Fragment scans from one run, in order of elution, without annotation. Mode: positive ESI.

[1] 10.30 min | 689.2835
LARGE (over 33%): 689.2910 | MEDIUM (8 to 33%): 420.8828 470.2421 597.2462 598.2535 599.2607 601.2772 602.2792 615.2500 629.2822

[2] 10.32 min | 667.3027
LARGE (over 33%): 593.2734 667.3126 | MEDIUM (8 to 33%): 465.2264 503.2406 549.2851 594.2776 635.2886 | SMALL (up to 8%): 480.2473 504.2447 665.3379

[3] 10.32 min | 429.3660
LARGE (over 33%): 226.9519 429.3720 | MEDIUM (8 to 33%): 119.0821 135.1226 158.9644 159.1181 160.0901 175.1092 229.1567 427.2949

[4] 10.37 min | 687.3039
LARGE (over 33%): 226.9480 541.2189 556.2415 557.2571 599.2623 601.2760 655.2827 656.2927 657.3021 658.3039

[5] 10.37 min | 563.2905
LARGE (over 33%): 226.9516 362.9244 435.2483 436.2593 447.2154 461.2425 535.2710 535.3038 536.2994 561.2916

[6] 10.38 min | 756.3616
LARGE (over 33%): 711.3801 712.3873 | MEDIUM (8 to 33%): 226.9550 593.2708 695.3494 696.3517 697.3671 698.3832 713.3813 724.3553

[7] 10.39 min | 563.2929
LARGE (over 33%): 435.2541 447.2183 461.2325 535.2953 | MEDIUM (8 to 33%): 362.9255 434.2433 436.2559 507.2747 517.2589 534.2572

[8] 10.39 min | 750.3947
LARGE (over 33%): 709.3782 710.3835 711.3811 | MEDIUM (8 to 33%): 712.3773 | SMALL (up to 8%): 441.2883 693.3464 695.3457 696.3256 714.3914 750.3896

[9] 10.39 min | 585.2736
LARGE (over 33%): 235.1277 554.3727 582.3977 582.9119 583.2880 583.4024 | MEDIUM (8 to 33%): 226.9569 243.9433 541.4127 581.6405

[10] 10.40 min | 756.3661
LARGE (over 33%): 711.3780 712.3831 713.3831 | MEDIUM (8 to 33%): 253.8905 430.9050 576.2674 681.1855 697.3627 711.5140 756.3699

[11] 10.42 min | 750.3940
LARGE (over 33%): 709.3807 710.3806 711.3787 | MEDIUM (8 to 33%): 712.3814 713.3871 | SMALL (up to 8%): 653.3030 693.3458 694.3589 695.3354 746.8477

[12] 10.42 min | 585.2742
LARGE (over 33%): 219.1132 226.9479 259.1597 283.2643 299.1406 345.2017 430.9173 568.3303 582.4016 582.9005

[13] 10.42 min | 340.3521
LARGE (over 33%): 340.3551 | MEDIUM (8 to 33%): 338.3403 | SMALL (up to 8%): 110.1099 200.2073 229.1239 290.7902 301.2165 311.1485 321.3201 338.2408

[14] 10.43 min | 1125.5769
LARGE (over 33%): 563.3014 564.3030 | MEDIUM (8 to 33%): 226.9494 362.9330 561.2918 562.2903 565.3017 585.2958 636.3215 651.3119

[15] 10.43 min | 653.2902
LARGE (over 33%): 651.3199 | MEDIUM (8 to 33%): 158.9624 226.9496 564.2715 578.2919 579.2912 585.2892 607.2615 632.6339 651.6439

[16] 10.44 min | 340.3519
LARGE (over 33%): 321.3119 338.3449 | MEDIUM (8 to 33%): 155.9648 184.8911 191.9006 206.1936 283.8007 311.8231 315.8991 325.2854

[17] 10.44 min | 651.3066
LARGE (over 33%): 578.2859 651.3164 | MEDIUM (8 to 33%): 226.9471 521.2544 534.7574 570.7807 579.2925 585.2935 644.2877 649.4511

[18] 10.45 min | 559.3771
LARGE (over 33%): 435.2579 447.2234 535.3008 | MEDIUM (8 to 33%): 288.9226 419.2204 434.2437 461.2260 507.2773 517.2510 557.3661

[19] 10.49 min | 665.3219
LARGE (over 33%): 559.2702 665.3301 | MEDIUM (8 to 33%): 226.9503 549.2844 550.3052 560.2729 587.2595 588.2750 593.2656 619.2875

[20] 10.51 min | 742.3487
LARGE (over 33%): 561.2485 621.2708 622.2752 | MEDIUM (8 to 33%): 158.9632 487.2023 562.2481 563.2556 589.2402 590.2415 623.2715

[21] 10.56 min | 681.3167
LARGE (over 33%): 593.2767 594.2791 | MEDIUM (8 to 33%): 465.2293 503.2435 504.2497 549.2885 550.2852 595.2842 635.2805 649.3025

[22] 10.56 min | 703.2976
LARGE (over 33%): 226.9523 362.9246 430.9122 531.1902 598.2653 599.2629 601.2830 602.2882 615.2783 616.2484

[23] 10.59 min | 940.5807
LARGE (over 33%): 226.9525 362.9245 522.5947 | MEDIUM (8 to 33%): 219.1781 233.9879 294.9370 633.7835 689.3096 713.0601 770.8508

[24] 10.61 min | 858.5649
LARGE (over 33%): 632.3859 633.3895 | MEDIUM (8 to 33%): 155.0680 226.9536 260.1198 279.1461 395.2479 430.9203 471.2286 519.3020

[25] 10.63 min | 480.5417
LARGE (over 33%): 149.0658 175.1373 206.0479 216.9269 309.8896 354.8532 439.2244 441.3038 468.3001 478.5285

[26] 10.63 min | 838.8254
LARGE (over 33%): 226.9515 | MEDIUM (8 to 33%): 158.9612 211.1530 362.9240 498.9276 566.8824 634.8837 702.8607 703.8730 704.8515

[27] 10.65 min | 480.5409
LARGE (over 33%): 158.9794 226.9632 259.0127 276.9410 413.2708 433.7942 441.3028 458.7665 477.3063 478.2460

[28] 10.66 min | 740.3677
LARGE (over 33%): 621.2704 622.2811 | MEDIUM (8 to 33%): 226.9511 561.2523 562.2516 589.2525 623.2839 681.3680 737.5176 740.3754

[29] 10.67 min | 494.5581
LARGE (over 33%): 226.9523 362.9228 453.7849 492.5535 | MEDIUM (8 to 33%): 158.9661 242.2830 270.3132 294.9438 447.7794 489.8144

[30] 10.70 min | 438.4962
LARGE (over 33%): 96.9297 212.2371 243.2814 249.9291 253.1836 294.1085 300.6846 383.9692 392.4511 408.8394

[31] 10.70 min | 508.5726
LARGE (over 33%): 508.5780 | SMALL (up to 8%): 172.8661 226.9807 255.2971 259.2973 270.3109 308.8845 361.7659 450.5032 489.8001

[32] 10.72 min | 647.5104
LARGE (over 33%): 263.1610 | MEDIUM (8 to 33%): 222.1594 235.1283 264.1649 304.2832 319.2248 321.2406 601.5217 644.4890 645.4766

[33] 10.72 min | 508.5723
LARGE (over 33%): 508.5792 | MEDIUM (8 to 33%): 506.5657 | SMALL (up to 8%): 158.9683 226.9569 255.2877 270.3120 340.0367 482.6993 492.5439 506.2048

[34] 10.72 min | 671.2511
LARGE (over 33%): 593.2240 671.2608 | MEDIUM (8 to 33%): 184.8903 226.9550 535.1724 595.2297 621.2264 641.4521 653.2443 669.4543

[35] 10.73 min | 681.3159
LARGE (over 33%): 503.2331 503.2432 559.2659 560.2687 580.3095 587.2708 593.2742 594.2860 678.4194 679.3431

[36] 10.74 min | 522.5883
LARGE (over 33%): 184.8867 235.1310 270.3162 271.3174 320.8668 379.1929 388.8548 456.8351 519.3950 520.5806

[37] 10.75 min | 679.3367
LARGE (over 33%): 559.2692 560.2726 | MEDIUM (8 to 33%): 473.2187 549.2798 550.2887 561.2812 588.2662 593.2766 633.3044 677.4479

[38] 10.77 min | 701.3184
LARGE (over 33%): 158.9640 226.9519 362.9326 430.9104 541.2217 556.2381 583.2547 656.2947 657.3044 658.2999

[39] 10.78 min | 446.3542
LARGE (over 33%): 184.9002 226.9549 243.9429 402.3867 407.3244 430.8394 439.9926 443.2088 444.3130 444.4434

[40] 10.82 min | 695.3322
LARGE (over 33%): 593.2757 693.2440 695.3420 | MEDIUM (8 to 33%): 503.2444 504.2498 549.2874 594.2780 595.2777 621.2963 692.4750

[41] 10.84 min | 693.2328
LARGE (over 33%): 226.9516 352.8022 503.2432 504.2430 593.2790 594.2802 621.3048 633.2226 649.3024 691.4570

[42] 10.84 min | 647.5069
LARGE (over 33%): 235.1312 263.1625 645.2951 | MEDIUM (8 to 33%): 226.9489 236.1369 264.1652 319.2253 321.2377 503.4375 645.8117

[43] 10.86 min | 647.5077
LARGE (over 33%): 235.1279 236.1326 263.1620 380.2154 645.2975 645.8017 647.5167 | MEDIUM (8 to 33%): 319.2242 347.2226 348.2244

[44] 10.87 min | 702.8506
LARGE (over 33%): 158.9618 226.9511 430.9163 701.3339 | MEDIUM (8 to 33%): 293.1723 345.1562 348.2244 395.2535 498.9026 657.3124

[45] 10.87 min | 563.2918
LARGE (over 33%): 226.9512 362.9259 430.9173 563.3002 | MEDIUM (8 to 33%): 158.9641 425.1412 435.2428 535.3111 561.4019 561.4449

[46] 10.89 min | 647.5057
LARGE (over 33%): 235.1315 | MEDIUM (8 to 33%): 222.1555 226.9533 236.1311 263.1638 319.2241 601.5010 645.2988 645.7957 647.5092

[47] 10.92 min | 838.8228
LARGE (over 33%): 226.9524 566.8945 | MEDIUM (8 to 33%): 210.1527 292.9546 362.9274 430.9099 438.5153 634.8765 699.8192 702.8688

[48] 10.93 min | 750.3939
LARGE (over 33%): 709.3800 710.3828 711.3787 | MEDIUM (8 to 33%): 712.3819 | SMALL (up to 8%): 226.9513 693.3481 694.3575 695.3495 713.3860

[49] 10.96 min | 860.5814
LARGE (over 33%): 226.9505 320.8633 438.5138 465.2790 466.2812 578.3689 632.3936 633.3867 660.7861 705.4656

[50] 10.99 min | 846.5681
LARGE (over 33%): 618.3721 619.3795 846.5778 | MEDIUM (8 to 33%): 196.1695 226.9499 226.9783 282.9734 352.8208 456.8289 843.6922

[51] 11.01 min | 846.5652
LARGE (over 33%): 618.3729 619.3731 | MEDIUM (8 to 33%): 226.9549 246.1130 378.1863 395.2513 491.2766 619.3070 620.3833 632.3718

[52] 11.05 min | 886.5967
LARGE (over 33%): 632.3886 886.6097 | MEDIUM (8 to 33%): 210.1512 226.9491 491.2972 604.3777 633.3947 731.4846 732.4922 884.5986

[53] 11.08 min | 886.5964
LARGE (over 33%): 226.9519 377.2320 492.3065 495.5756 604.3876 605.3824 632.3890 731.4843 | MEDIUM (8 to 33%): 260.1256 633.3954

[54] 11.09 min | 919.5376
LARGE (over 33%): 226.9511 300.1612 430.9151 495.6021 586.7844 593.2649 594.2849 635.2824 803.0095 917.5840

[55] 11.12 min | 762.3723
LARGE (over 33%): 559.2667 619.2870 620.2954 | MEDIUM (8 to 33%): 158.9657 226.9523 549.2896 561.2786 621.2996 630.3439 703.3687

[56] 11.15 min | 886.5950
LARGE (over 33%): 632.3884 633.3917 884.5918 | MEDIUM (8 to 33%): 154.0793 226.9510 260.1272 392.2085 491.2950 634.3835 732.4769

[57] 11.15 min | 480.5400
LARGE (over 33%): 145.9046 222.8921 226.9497 228.2216 242.2899 256.2593 270.3125 371.1624 399.2355 408.3781

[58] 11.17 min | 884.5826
LARGE (over 33%): 632.3867 633.3880 884.5916 | MEDIUM (8 to 33%): 226.9516 362.9283 505.2885 604.3784 634.3904 | SMALL (up to 8%): 392.2028 395.2491

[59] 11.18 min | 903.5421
LARGE (over 33%): 226.9502 | MEDIUM (8 to 33%): 362.9268 430.9174 537.2437 538.2443 565.2589 625.2504 626.2657 770.8669 838.8383

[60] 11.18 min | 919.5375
LARGE (over 33%): 226.9525 353.3335 362.9284 430.9204 593.2743 631.2872 634.8627 712.7110 789.9658 915.7717

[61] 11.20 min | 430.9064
LARGE (over 33%): 226.9514 | MEDIUM (8 to 33%): 66.8997 158.9629 184.8932 293.0248 294.9381 386.8694 428.3085 429.3166 429.3661

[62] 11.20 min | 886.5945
LARGE (over 33%): 632.3898 | MEDIUM (8 to 33%): 224.1774 226.9508 491.2970 493.3248 532.3638 618.3906 633.3908 775.5266 884.5909

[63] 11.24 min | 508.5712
LARGE (over 33%): 270.3156 278.2795 301.0033 350.2874 371.1680 395.2293 439.1462 469.3162 477.4680 506.5736

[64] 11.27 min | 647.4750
LARGE (over 33%): 348.2275 | MEDIUM (8 to 33%): 169.0474 208.1419 235.1277 263.1619 349.2311 362.9194 365.2292 380.2176 602.4917

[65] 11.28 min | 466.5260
LARGE (over 33%): 466.5326 | MEDIUM (8 to 33%): 267.3005 463.3867 | SMALL (up to 8%): 161.0187 177.1609 187.8039 226.9547 314.3451 328.8746 401.3059

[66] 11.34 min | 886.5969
LARGE (over 33%): 632.3877 633.3906 | MEDIUM (8 to 33%): 634.3928 | SMALL (up to 8%): 260.1258 264.1584 278.1354 392.2038 393.2025 395.2538 505.2892

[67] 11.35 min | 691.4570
LARGE (over 33%): 559.2682 619.2892 620.2971 | MEDIUM (8 to 33%): 226.9524 485.2298 560.2733 587.2539 621.2895 689.5355 691.4490

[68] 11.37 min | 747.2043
LARGE (over 33%): 709.3781 710.3856 | MEDIUM (8 to 33%): 158.9649 226.9523 262.1756 562.2831 688.1962 711.3813 715.1965 745.2220

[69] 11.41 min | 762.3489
LARGE (over 33%): 527.2013 538.2208 542.2250 602.2831 639.2810 640.2806 642.2775 702.3386 703.3452 | MEDIUM (8 to 33%): 528.2113

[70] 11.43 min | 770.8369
LARGE (over 33%): 226.9526 430.9161 498.9030 | MEDIUM (8 to 33%): 158.9659 362.9297 473.0696 474.0777 499.8998 566.8884 634.8790

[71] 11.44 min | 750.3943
LARGE (over 33%): 709.3804 710.3846 711.3768 | MEDIUM (8 to 33%): 226.9496 320.8693 362.9274 693.3271 712.3788 746.8449 747.8502

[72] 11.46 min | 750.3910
LARGE (over 33%): 709.3785 710.3823 711.3831 712.3806 | MEDIUM (8 to 33%): 158.9637 226.9482 430.9103 494.5673 747.8417 748.2579

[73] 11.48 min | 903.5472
LARGE (over 33%): 226.9521 | MEDIUM (8 to 33%): 362.9233 430.9084 498.9008 566.8924 607.2570 625.2711 634.8879 702.8664 770.8535

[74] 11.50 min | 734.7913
LARGE (over 33%): 559.2693 619.2938 | MEDIUM (8 to 33%): 226.9527 430.9137 587.2634 | SMALL (up to 8%): 158.9660 362.9265 560.2764 620.2924 673.4766

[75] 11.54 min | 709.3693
LARGE (over 33%): 559.2693 560.2746 619.2917 620.2939 | MEDIUM (8 to 33%): 459.2215 561.2767 587.2633 588.2678 621.2979 | SMALL (up to 8%): 473.2306

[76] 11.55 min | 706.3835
LARGE (over 33%): 559.2720 619.2945 620.2969 | MEDIUM (8 to 33%): 560.2760 587.2675 621.2996 | SMALL (up to 8%): 473.2345 561.2803 588.2690

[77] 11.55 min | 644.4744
LARGE (over 33%): 263.1624 348.2229 | MEDIUM (8 to 33%): 235.1301 264.1625 293.1777 320.2286 321.2390 390.2612 391.2664 644.4817

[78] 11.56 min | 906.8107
LARGE (over 33%): 226.9508 362.9283 | MEDIUM (8 to 33%): 158.9645 430.9149 462.2045 498.8992 577.2386 702.8630 770.8525 903.5594

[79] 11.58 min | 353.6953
LARGE (over 33%): 229.1209 237.1215 243.1203 245.1182 266.1237 273.1310 280.1384 | MEDIUM (8 to 33%): 231.1283 236.1124 287.1306

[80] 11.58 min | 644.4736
LARGE (over 33%): 235.1321 263.1630 348.2283 390.2617 | MEDIUM (8 to 33%): 207.1346 264.1662 319.2227 321.2417 349.2339 601.4872

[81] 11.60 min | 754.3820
LARGE (over 33%): 559.2709 633.3077 634.3106 | MEDIUM (8 to 33%): 560.2745 561.2792 587.2661 635.3121 | SMALL (up to 8%): 459.2220 473.2342 588.2705

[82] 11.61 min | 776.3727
LARGE (over 33%): 776.3821 | MEDIUM (8 to 33%): 226.9473 362.9243 377.2343 556.2467 557.2442 633.2944 635.3298 639.2775 656.2882

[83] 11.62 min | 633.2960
LARGE (over 33%): 158.9650 226.9526 362.9268 430.9137 | MEDIUM (8 to 33%): 294.9387 431.9253 498.9062 559.2725 566.8929 | SMALL (up to 8%): 560.2745

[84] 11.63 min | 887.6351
LARGE (over 33%): 226.9561 559.2654 609.2728 618.3727 619.2854 632.3868 633.3909 634.3921 775.5402 885.6534

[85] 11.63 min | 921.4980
LARGE (over 33%): 226.9560 362.9350 625.2190 626.2328 627.2195 653.2956 654.3043 903.5051 918.5883 919.5559

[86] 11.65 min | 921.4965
LARGE (over 33%): 226.9523 362.9259 584.2088 625.2249 626.2260 627.2151 643.2367 653.2924 903.4956 919.5345

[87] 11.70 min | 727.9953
LARGE (over 33%): 685.4330 686.4435 | MEDIUM (8 to 33%): 226.9510 687.4387 | SMALL (up to 8%): 115.0601 388.8477 685.5637 688.4462 724.6305 727.9951

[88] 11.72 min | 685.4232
LARGE (over 33%): 226.9536 353.7151 371.1893 417.3436 542.7765 586.2350 625.6839 682.5066 682.5464 683.5413

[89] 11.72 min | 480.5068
LARGE (over 33%): 480.5134 | MEDIUM (8 to 33%): 256.2617 | SMALL (up to 8%): 228.2330 243.9346 247.0467 257.2575 273.1373 284.2944 419.7826 437.1381

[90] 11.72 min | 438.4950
LARGE (over 33%): 180.9855 185.8887 214.2360 275.0385 276.9728 320.8752 371.1516 371.1854

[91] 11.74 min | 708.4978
LARGE (over 33%): 495.2640 551.3239 559.2682 560.2710 619.2890 620.2927 663.4509 664.4556 | MEDIUM (8 to 33%): 496.2678 621.2912

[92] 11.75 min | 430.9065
LARGE (over 33%): 226.9513 | MEDIUM (8 to 33%): 116.0396 158.9641 227.9583 362.9331 | SMALL (up to 8%): 204.9978 267.9740 294.9593 316.1927 429.3168

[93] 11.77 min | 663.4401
LARGE (over 33%): 439.2042 440.2078 495.2644 496.2720 607.3871 | MEDIUM (8 to 33%): 158.9626 226.9551 362.9275 498.8902 661.4465

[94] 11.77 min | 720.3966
LARGE (over 33%): 559.2712 633.3055 634.3104 | MEDIUM (8 to 33%): 560.2722 587.2644 635.3099 685.4338 | SMALL (up to 8%): 459.2233 561.2729 588.2708

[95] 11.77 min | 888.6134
LARGE (over 33%): 226.9510 560.2382 591.2719 592.2584 632.3868 633.3874 733.4766 | MEDIUM (8 to 33%): 210.1469 531.2383 734.5317

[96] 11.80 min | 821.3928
LARGE (over 33%): 685.4362 686.4374 | MEDIUM (8 to 33%): 150.0372 164.1402 218.9193 226.9510 237.1223 362.9207 488.3401 818.6507

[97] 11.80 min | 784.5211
LARGE (over 33%): 122.0972 123.0922 685.4289 | MEDIUM (8 to 33%): 119.1303 124.0881 158.9617 607.4039 663.4500 664.4561 686.4387

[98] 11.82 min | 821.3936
LARGE (over 33%): 685.4307 686.4373 | MEDIUM (8 to 33%): 156.1412 158.9604 226.9460 226.9839 430.9019 477.3143 488.3260 687.4337

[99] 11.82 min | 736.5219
LARGE (over 33%): 559.2679 619.2877 | MEDIUM (8 to 33%): 158.9639 226.9504 362.9227 430.9146 498.9010 560.2703 587.2696 620.2896

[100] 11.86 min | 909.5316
LARGE (over 33%): 226.9518 631.2523 909.5403 | MEDIUM (8 to 33%): 362.9271 430.9153 537.2198 566.8868 634.8723 702.8658 838.8398

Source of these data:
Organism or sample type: Cyanobacteria
Acquired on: maXis
Preparation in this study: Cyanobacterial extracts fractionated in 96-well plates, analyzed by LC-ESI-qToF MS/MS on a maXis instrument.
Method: LC-ESI-qToF MS/MS, maXis
Dataset: Cyanobacteria
Accession: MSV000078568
